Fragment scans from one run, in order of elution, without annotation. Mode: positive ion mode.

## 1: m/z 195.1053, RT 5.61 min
174.956 [521], 169.118 [410], 149.092 [742], 136.032 [1750], 135.029 [10000], 124.096 [742], 122.974 [489], 107.030 [3582], 96.061 [521], 91.036 [505], 84.940 [1183], 78.021 [442]

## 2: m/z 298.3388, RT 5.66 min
298.337 [10000], 280.143 [781], 269.121 [989], 225.127 [1224], 208.958 [886], 187.218 [1823], 186.209 [1953], 176.929 [1406], 171.104 [1146], 161.117 [1016], 161.079 [1042], 137.034 [1328], 110.086 [1068], 81.051 [1302]

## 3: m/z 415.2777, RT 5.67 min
415.277 [10000], 413.232 [329], 358.286 [450], 357.270 [1129], 249.177 [261], 247.158 [378], 230.191 [264], 221.145 [502], 201.149 [246], 195.127 [261], 177.160 [306], 121.086 [261], 119.067 [914], 107.068 [257]

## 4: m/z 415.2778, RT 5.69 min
415.277 [10000], 413.236 [570], 358.278 [485], 357.272 [1342], 261.173 [306], 247.158 [261], 195.128 [272], 163.135 [263], 161.119 [347], 149.120 [294], 147.103 [278], 135.104 [281], 119.069 [462], 107.067 [264]

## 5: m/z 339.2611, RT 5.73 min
339.261 [8052], 322.250 [2124], 321.250 [10000], 265.186 [1830], 241.187 [1642], 227.169 [1378], 215.171 [1296], 171.104 [1310], 145.087 [2180], 133.086 [2142], 121.082 [1466], 111.063 [1648], 107.067 [1434], 95.068 [1554]

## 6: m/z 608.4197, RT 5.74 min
468.267 [442], 467.264 [1447], 450.258 [732], 449.254 [2493], 432.246 [708], 431.242 [1609], 403.259 [491], 394.261 [482], 359.274 [512], 358.277 [3237], 357.273 [10000], 339.260 [427], 221.143 [599], 215.169 [504]

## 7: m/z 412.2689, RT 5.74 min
395.224 [1232], 358.277 [2028], 357.272 [10000], 275.196 [1047], 261.174 [929], 247.157 [555], 243.201 [1324], 233.147 [534], 215.167 [1135], 201.154 [693], 189.151 [534], 163.134 [1150], 161.119 [1525], 135.104 [1329]

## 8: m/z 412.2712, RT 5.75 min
395.224 [1074], 358.275 [570], 357.272 [10000], 321.253 [673], 275.193 [776], 261.175 [1014], 247.161 [977], 229.182 [613], 221.140 [787], 215.168 [1210], 175.138 [776], 161.119 [575], 135.101 [743], 107.067 [619]

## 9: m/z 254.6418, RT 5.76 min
239.082 [2749], 234.126 [3958], 233.074 [2866], 225.122 [10000], 207.109 [3489], 197.087 [4463], 184.081 [3081], 177.073 [4736], 173.070 [2612], 135.102 [3958], 119.068 [2925], 109.083 [3938], 93.051 [5596], 83.067 [2944]

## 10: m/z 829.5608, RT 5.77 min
829.567 [559], 757.524 [380], 439.277 [445], 438.265 [2935], 438.193 [914], 437.260 [10000], 437.191 [2554], 415.278 [902]

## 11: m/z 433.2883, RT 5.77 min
431.243 [10000], 414.234 [1053], 413.233 [4253], 396.232 [604], 395.219 [2659], 359.281 [798], 358.279 [1733], 357.273 [9155], 275.196 [1053], 195.127 [663], 163.134 [812], 149.119 [801], 147.102 [915], 109.084 [635]

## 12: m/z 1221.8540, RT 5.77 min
831.567 [1658], 830.564 [5552], 829.561 [10000], 827.533 [385], 826.550 [536], 825.552 [1301], 824.550 [1373], 823.536 [558], 438.263 [1333], 437.260 [4404]

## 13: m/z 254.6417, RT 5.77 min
234.125 [3962], 225.123 [10000], 217.064 [2147], 216.113 [3247], 204.099 [2147], 198.102 [2074], 184.079 [3503], 177.074 [3027], 121.083 [3064], 107.065 [2092], 95.067 [2917], 93.050 [2422], 81.050 [2642], 79.034 [2642]

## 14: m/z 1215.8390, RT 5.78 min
830.563 [901], 829.560 [3035], 827.550 [224], 826.552 [210], 825.552 [1678], 824.545 [5264], 823.543 [10000], 438.263 [202], 437.261 [1726], 431.255 [329]

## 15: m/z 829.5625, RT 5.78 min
829.559 [838], 826.557 [238], 758.491 [251], 757.503 [264], 478.288 [225], 455.272 [372], 439.268 [271], 438.263 [3049], 438.198 [864], 437.261 [10000], 437.189 [4514], 416.277 [310], 415.278 [1091]

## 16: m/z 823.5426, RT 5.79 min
823.547 [10000], 629.393 [932], 628.400 [1001], 627.895 [1414], 627.382 [2286], 600.871 [804], 449.264 [1492], 437.262 [3208], 437.185 [1080], 433.250 [1148], 432.258 [1815], 431.251 [3708], 416.274 [775], 415.280 [2100]

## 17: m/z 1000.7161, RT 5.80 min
824.553 [311], 823.551 [758], 610.923 [430], 610.423 [468], 609.923 [1027], 609.421 [3374], 608.921 [8628], 608.419 [10000], 600.418 [317], 599.917 [305], 599.410 [529], 590.930 [288], 358.277 [377], 357.275 [1722]

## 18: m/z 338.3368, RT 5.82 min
322.259 [2053], 321.249 [10000], 265.186 [1949], 227.168 [2561], 225.153 [1661], 211.136 [1753], 173.120 [2145], 145.086 [2318], 135.099 [2168], 125.080 [1937], 121.083 [4810], 95.066 [2595], 93.050 [3323], 83.065 [1672]

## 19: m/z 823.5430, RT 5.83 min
823.538 [10000], 628.893 [775], 627.901 [1373], 627.395 [3042], 468.263 [687], 449.248 [1168], 437.255 [3318], 437.192 [1669], 433.297 [795], 432.273 [844], 432.242 [726], 431.251 [3877], 416.282 [756], 415.273 [1227]

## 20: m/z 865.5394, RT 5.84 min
829.586 [599], 669.899 [612], 476.249 [729], 475.235 [4023], 474.230 [2305], 473.237 [10000], 471.332 [612], 438.263 [1510], 437.254 [2930], 415.278 [833], 373.034 [638], 357.270 [950], 231.108 [599], 80.926 [950]

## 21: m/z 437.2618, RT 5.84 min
437.262 [10000], 435.237 [2871], 417.217 [1342], 400.223 [1069], 397.259 [964], 358.277 [2810], 357.274 [2642], 270.872 [1111], 211.082 [1132], 207.129 [1090], 161.117 [1257], 159.104 [1111], 137.101 [985], 123.103 [1887]

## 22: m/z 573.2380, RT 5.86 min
506.274 [500], 505.242 [1278], 504.965 [467], 487.181 [700], 455.292 [1100], 449.249 [933], 438.392 [489], 438.261 [2756], 437.261 [10000], 416.285 [478], 285.009 [600], 231.111 [478], 217.150 [444], 86.077 [467]

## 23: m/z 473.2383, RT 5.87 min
468.287 [1196], 449.251 [5977], 438.263 [2115], 437.260 [4299], 433.290 [1333], 432.252 [1586], 431.241 [10000], 416.276 [1747], 415.278 [5078], 395.221 [3679], 215.167 [1172], 200.940 [1196], 140.056 [1816], 80.929 [2852]

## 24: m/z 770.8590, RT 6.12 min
734.993 [1089], 438.189 [2445], 437.185 [10000], 431.970 [920], 430.856 [1041], 360.323 [1041], 304.895 [2155], 226.943 [4697], 200.944 [1792], 194.912 [1041], 175.027 [1404], 134.992 [896], 128.936 [1404], 117.055 [920]

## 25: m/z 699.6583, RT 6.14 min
513.224 [768], 461.388 [614], 404.851 [660], 387.032 [922], 366.272 [630], 362.853 [614], 361.323 [1736], 360.316 [10000], 252.867 [860], 226.943 [4255], 226.863 [614], 222.921 [614], 141.154 [614], 84.026 [768]

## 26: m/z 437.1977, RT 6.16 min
435.299 [8055], 357.307 [4417], 342.208 [3638], 252.950 [4286], 243.113 [5455], 239.142 [3117], 193.018 [10000], 163.022 [5196], 160.961 [3507], 142.946 [6365], 136.028 [4417], 133.086 [5196], 128.936 [9614], 99.970 [4807]

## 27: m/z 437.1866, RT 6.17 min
437.190 [10000], 363.150 [1023], 323.053 [1023], 283.229 [960], 254.891 [1127], 252.866 [564], 238.102 [1399], 210.174 [793], 176.952 [1232], 174.930 [689], 130.887 [480], 123.028 [710], 90.958 [710]

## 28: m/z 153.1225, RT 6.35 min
153.123 [10000], 111.076 [614], 109.086 [346], 109.058 [551], 98.066 [1055], 97.066 [630], 96.063 [1118], 93.022 [551], 82.045 [504]

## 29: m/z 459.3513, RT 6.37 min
459.353 [10000], 456.203 [850], 423.198 [1801], 403.287 [850], 396.004 [875], 345.127 [1250], 321.127 [950], 276.928 [1225], 252.253 [1400], 213.919 [800], 212.124 [850], 203.158 [975], 190.995 [900], 128.938 [1450]

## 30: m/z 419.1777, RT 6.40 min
419.177 [10000], 400.362 [532], 391.176 [532], 354.071 [1016], 352.967 [403], 291.119 [500], 284.272 [661], 226.123 [919], 146.965 [1194], 136.066 [419], 135.064 [613], 128.940 [1548], 83.038 [548]

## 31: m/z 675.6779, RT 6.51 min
339.335 [1022], 338.334 [3066], 336.918 [2993], 335.151 [785], 324.851 [931], 321.312 [1040], 303.301 [1533], 226.939 [2554], 224.879 [1241], 200.942 [10000], 158.950 [1733], 140.054 [1022], 135.102 [1515], 99.057 [949]

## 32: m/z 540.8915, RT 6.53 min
537.317 [980], 296.316 [1078], 284.294 [1177], 283.254 [907], 268.097 [980], 256.251 [1250], 243.098 [1299], 233.185 [1274], 218.150 [858], 200.939 [10000], 162.895 [1054], 158.951 [4019], 137.116 [931], 134.986 [1078]

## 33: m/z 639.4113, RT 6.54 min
639.406 [10000], 636.437 [1142], 459.162 [571], 458.862 [555], 442.889 [710], 388.844 [941], 364.884 [555], 301.139 [972], 296.891 [725], 227.948 [849], 200.948 [1790], 174.941 [725], 162.983 [540], 158.946 [540]

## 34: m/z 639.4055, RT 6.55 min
639.405 [10000], 437.263 [1678], 378.914 [1407], 376.201 [812], 374.907 [812], 301.128 [1931], 295.139 [867], 243.055 [1246], 226.938 [993], 201.940 [740], 200.941 [2654], 184.877 [848], 158.947 [1227], 128.936 [1209]

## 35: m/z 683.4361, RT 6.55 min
683.436 [10000], 414.222 [778], 413.876 [1231], 413.798 [1123], 411.014 [1037], 345.228 [734], 345.191 [1037], 342.877 [821], 307.185 [907], 284.885 [842], 252.044 [950], 200.943 [799], 186.876 [734], 158.948 [734]

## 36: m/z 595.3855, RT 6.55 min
595.377 [10000], 381.215 [671], 372.217 [728], 323.065 [804], 320.856 [1302], 317.167 [1035], 314.320 [881], 312.323 [709], 311.291 [1820], 310.913 [728], 252.866 [2625], 234.177 [996], 186.873 [900], 162.895 [728]

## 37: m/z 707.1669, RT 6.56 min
707.168 [10000], 705.461 [1497], 677.512 [945], 647.014 [1260], 427.199 [1050], 420.900 [1312], 410.909 [1234], 330.880 [1102], 296.877 [1024], 228.947 [971], 227.151 [945], 226.941 [4148], 158.952 [2100], 90.959 [997]

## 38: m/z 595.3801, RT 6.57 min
595.378 [10000], 593.348 [1379], 490.702 [939], 341.318 [818], 320.858 [1742], 305.124 [651], 286.837 [682], 270.312 [742], 260.143 [773], 241.167 [742], 206.150 [621], 184.871 [1713], 171.079 [637], 128.936 [2122]

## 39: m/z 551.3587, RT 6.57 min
551.355 [10000], 530.475 [698], 494.285 [717], 457.294 [678], 385.243 [930], 336.923 [1085], 332.832 [737], 291.165 [988], 256.257 [717], 247.187 [911], 210.206 [737], 158.947 [717], 124.030 [814], 102.108 [1027]

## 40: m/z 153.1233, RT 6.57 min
153.124 [10000], 125.090 [1539], 111.074 [594], 98.066 [1006], 96.063 [533], 93.025 [564]

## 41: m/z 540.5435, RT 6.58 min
540.536 [1582], 519.427 [742], 503.167 [569], 336.917 [1372], 296.295 [556], 276.257 [618], 256.249 [828], 255.059 [655], 226.943 [1149], 224.091 [593], 202.949 [507], 201.940 [754], 200.940 [10000], 158.952 [1719]

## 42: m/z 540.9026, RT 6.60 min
465.259 [865], 336.919 [2162], 336.851 [714], 334.202 [1203], 318.860 [827], 311.289 [1616], 277.135 [714], 265.165 [714], 256.254 [1992], 238.918 [865], 226.867 [1165], 200.940 [10000], 106.948 [771], 102.074 [1109]

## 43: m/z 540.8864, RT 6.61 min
362.849 [706], 336.916 [635], 311.286 [989], 294.850 [551], 290.244 [579], 256.256 [847], 252.865 [551], 226.937 [989], 200.940 [10000], 185.879 [819], 124.067 [565], 107.937 [593], 104.090 [748], 90.958 [1384]

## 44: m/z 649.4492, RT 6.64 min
649.448 [10000], 415.252 [1051], 378.915 [1538], 346.783 [1077], 311.845 [1205], 281.069 [1128], 266.168 [1512], 226.168 [1025], 216.924 [948], 174.959 [1102], 174.939 [1641], 158.951 [2922], 128.934 [1615], 90.957 [1436]

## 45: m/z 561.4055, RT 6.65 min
561.399 [10000], 559.437 [626], 495.314 [728], 481.478 [677], 447.342 [745], 438.208 [795], 427.281 [626], 426.818 [762], 393.203 [880], 320.849 [626], 284.283 [1302], 180.054 [609], 123.031 [812], 110.056 [677]

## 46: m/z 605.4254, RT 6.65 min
605.420 [4302], 522.261 [526], 348.978 [663], 336.919 [1740], 310.917 [458], 299.121 [481], 290.845 [572], 268.920 [446], 267.218 [481], 258.976 [446], 200.939 [10000], 163.057 [663], 147.066 [504], 128.938 [1236]

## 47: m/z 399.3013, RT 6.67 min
397.290 [5641], 323.146 [2906], 195.102 [3932], 184.878 [2650], 182.885 [2820], 130.142 [4018], 128.936 [10000]

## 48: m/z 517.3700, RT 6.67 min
517.362 [10000], 515.390 [995], 459.328 [1075], 455.213 [565], 336.917 [941], 311.824 [887], 252.860 [887], 228.215 [860], 200.944 [565], 184.878 [1263], 175.023 [887], 158.953 [1156], 128.938 [806], 90.957 [1075]

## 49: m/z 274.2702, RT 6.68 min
272.315 [2905], 257.258 [2392], 256.248 [2990], 254.237 [7774], 180.223 [3504], 150.087 [7177], 107.031 [3332], 106.070 [5810], 88.975 [2990], 88.057 [10000], 86.039 [3162]

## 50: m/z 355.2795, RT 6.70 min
355.275 [10000], 313.240 [750], 295.145 [643], 273.183 [786], 259.149 [750], 247.153 [714], 244.021 [679], 195.126 [839], 123.030 [1036], 121.084 [928], 115.040 [1339], 97.027 [661], 78.964 [1447], 77.985 [1910]

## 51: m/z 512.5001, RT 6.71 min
512.505 [4780], 338.256 [477], 311.291 [1061], 284.260 [1871], 283.252 [6436], 259.207 [608], 257.258 [3230], 256.254 [10000], 255.227 [536], 252.870 [560], 250.167 [560], 200.942 [596], 128.939 [858], 120.967 [477]

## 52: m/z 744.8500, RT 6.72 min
678.446 [1143], 544.707 [1011], 541.725 [1143], 472.901 [2021], 448.933 [1077], 445.250 [1099], 406.907 [1033], 404.907 [1714], 354.837 [989], 336.924 [3516], 226.934 [1077], 200.939 [10000], 184.057 [945], 158.947 [1318]

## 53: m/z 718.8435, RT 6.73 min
685.436 [1284], 430.917 [1721], 378.921 [2295], 358.146 [1476], 326.929 [1394], 310.916 [10000], 244.967 [1613], 242.933 [2268], 226.941 [2979], 216.918 [1448], 200.942 [2678], 174.938 [2896], 158.951 [2295], 137.046 [1257]

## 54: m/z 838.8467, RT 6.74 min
506.451 [602], 498.895 [1316], 498.815 [784], 437.199 [869], 432.912 [784], 430.910 [3403], 430.841 [980], 362.919 [3264], 346.775 [672], 294.932 [869], 226.941 [10000], 184.064 [645], 158.950 [1499], 149.112 [672]

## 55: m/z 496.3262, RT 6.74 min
496.325 [738], 493.341 [844], 493.268 [773], 472.214 [668], 427.127 [931], 357.172 [879], 298.984 [668], 269.237 [844], 226.940 [9263], 158.950 [9053], 146.962 [633], 123.062 [685], 90.958 [10000], 83.041 [1318]

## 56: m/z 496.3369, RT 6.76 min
463.310 [657], 455.299 [675], 431.273 [764], 357.144 [1776], 241.263 [675], 237.138 [604], 226.943 [3481], 222.967 [604], 184.876 [746], 158.951 [10000], 158.924 [586], 128.931 [675], 90.958 [8438], 83.042 [1208]

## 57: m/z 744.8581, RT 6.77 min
514.852 [706], 472.816 [811], 404.908 [3242], 336.921 [7041], 336.839 [886], 320.854 [1051], 273.004 [721], 268.940 [1081], 268.860 [691], 226.941 [1592], 200.940 [10000], 183.048 [735], 128.936 [781], 90.959 [1442]

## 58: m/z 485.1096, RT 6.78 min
485.110 [10000], 455.264 [1168], 437.272 [1285], 313.197 [1401], 308.938 [1005], 255.220 [1215], 238.915 [1215], 227.039 [1519], 200.192 [1145], 195.873 [1238], 184.873 [911], 128.937 [1613], 90.956 [1565], 85.084 [1262]

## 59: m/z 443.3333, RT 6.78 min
443.330 [10000], 440.423 [707], 378.235 [856], 341.009 [1489], 320.865 [689], 308.298 [764], 303.843 [615], 283.256 [1006], 262.863 [745], 242.840 [559], 184.877 [1155], 168.921 [764], 128.936 [1266], 102.107 [577]

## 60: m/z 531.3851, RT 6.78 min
531.386 [10000], 502.471 [496], 477.279 [441], 473.033 [579], 471.364 [717], 283.253 [1240], 279.155 [661], 256.260 [537], 226.937 [1061], 191.015 [537], 158.952 [579], 158.010 [950], 123.098 [523], 90.958 [1130]

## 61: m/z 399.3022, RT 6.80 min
399.304 [10000], 358.133 [292], 357.139 [1230], 330.860 [390], 289.095 [439], 253.130 [390], 231.071 [524], 230.235 [731], 195.165 [414], 123.063 [439], 115.023 [329]

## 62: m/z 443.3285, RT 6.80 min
443.330 [10000], 399.281 [825], 395.071 [606], 376.178 [825], 360.014 [522], 264.926 [673], 259.040 [657], 195.090 [488], 191.989 [555], 184.873 [370], 175.027 [505], 173.003 [471], 144.916 [673], 116.975 [791]

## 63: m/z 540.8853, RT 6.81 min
337.927 [801], 336.924 [1191], 312.290 [1914], 311.285 [2314], 284.286 [2100], 283.256 [1592], 257.253 [605], 256.250 [2080], 252.864 [781], 226.865 [1416], 200.940 [10000], 158.951 [1006], 90.955 [537], 88.056 [928]

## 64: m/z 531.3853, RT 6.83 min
531.383 [10000], 528.511 [1024], 423.035 [959], 312.285 [1046], 311.292 [1569], 309.288 [1307], 284.261 [3115], 283.253 [8018], 226.950 [1242], 200.941 [1786], 191.018 [1155], 158.949 [2722], 158.927 [1177], 90.960 [1089]

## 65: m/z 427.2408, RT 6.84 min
427.240 [1415], 425.235 [811], 357.141 [1558], 315.118 [938], 267.107 [604], 226.940 [2067], 207.165 [636], 202.103 [620], 185.877 [572], 184.879 [715], 170.991 [779], 158.950 [5518], 149.046 [620], 90.957 [10000]

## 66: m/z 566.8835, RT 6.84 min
563.401 [800], 519.251 [700], 399.914 [757], 312.381 [685], 284.285 [1971], 283.257 [757], 282.266 [629], 275.101 [614], 228.878 [685], 226.943 [10000], 158.951 [5830], 90.956 [2615], 88.058 [900], 85.082 [729]

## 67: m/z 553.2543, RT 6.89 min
553.252 [10000], 551.632 [583], 551.280 [191], 550.629 [684], 507.278 [187], 420.180 [737], 419.174 [1025], 336.918 [183], 299.343 [236], 298.338 [206], 283.254 [284], 223.052 [224], 158.948 [554], 80.927 [359]

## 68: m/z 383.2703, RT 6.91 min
383.272 [10000], 381.182 [443], 349.310 [885], 325.212 [818], 317.212 [1194], 281.120 [620], 240.167 [752], 125.096 [686], 123.100 [708], 109.082 [686]

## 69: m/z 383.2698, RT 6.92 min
383.272 [10000], 345.232 [564], 339.269 [652], 262.890 [582], 185.879 [1023], 185.067 [829], 184.872 [1288], 133.081 [617], 90.959 [617]

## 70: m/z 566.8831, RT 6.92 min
563.888 [477], 365.148 [466], 357.148 [650], 327.219 [563], 313.214 [596], 312.323 [585], 312.292 [477], 311.288 [1864], 294.861 [802], 250.878 [531], 226.941 [10000], 226.869 [1625], 158.950 [6694], 90.958 [2937]

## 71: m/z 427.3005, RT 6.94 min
427.296 [7495], 425.283 [1915], 411.310 [1528], 357.138 [1068], 315.115 [1934], 301.127 [1234], 287.026 [847], 237.101 [1124], 226.948 [681], 200.196 [718], 167.094 [755], 158.949 [9136], 128.932 [737], 90.957 [10000]

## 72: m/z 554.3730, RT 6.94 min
554.373 [10000], 551.617 [1888], 437.256 [1557], 426.231 [1623], 420.853 [1590], 419.182 [3410], 352.788 [1457], 347.233 [2086], 287.310 [1656], 237.106 [3046], 219.912 [1391], 216.913 [2648], 165.037 [1523], 83.045 [1987]

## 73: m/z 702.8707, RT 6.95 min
699.469 [422], 430.911 [458], 362.916 [880], 362.840 [426], 294.932 [750], 294.854 [260], 226.941 [10000], 226.867 [345], 200.944 [682], 176.961 [251], 159.953 [251], 158.950 [1328], 123.022 [310], 90.959 [1046]

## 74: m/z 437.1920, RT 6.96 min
437.190 [10000], 435.246 [778], 435.188 [760], 400.269 [707], 377.208 [795], 376.360 [795], 371.154 [901], 251.112 [936], 185.878 [671], 184.875 [1572], 179.180 [707], 140.950 [795], 128.941 [724], 83.043 [954]

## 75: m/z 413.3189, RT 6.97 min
413.319 [10000], 404.324 [693], 371.161 [709], 353.132 [520], 343.166 [567], 297.116 [567], 295.171 [567], 267.107 [646], 170.997 [457], 128.938 [740], 119.071 [536], 106.052 [520], 96.069 [898], 90.958 [787]

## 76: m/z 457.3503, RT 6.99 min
457.345 [10000], 454.467 [429], 449.229 [429], 389.296 [599], 389.194 [429], 375.174 [419], 250.868 [529], 226.211 [569], 219.032 [369], 184.975 [479], 184.875 [2773], 184.160 [399], 162.046 [389], 109.087 [579]

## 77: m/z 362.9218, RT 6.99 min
361.162 [395], 360.208 [228], 226.942 [1926], 184.881 [246], 158.951 [2201], 91.963 [385], 90.958 [10000]

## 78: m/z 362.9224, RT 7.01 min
321.142 [248], 288.129 [255], 244.190 [235], 228.945 [255], 226.941 [1215], 179.090 [248], 159.952 [300], 158.951 [3599], 91.959 [483], 90.958 [10000]

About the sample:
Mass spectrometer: maXis
This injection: strain: Prevotella sp. F0108; time: 72 h anaerobic incubation; method: polar C18 reverse phase, positive ESI, maXis Q-ToF; medium: reinforced clostridial medium with bile salts; extract: methanol; run type: medium control
Title: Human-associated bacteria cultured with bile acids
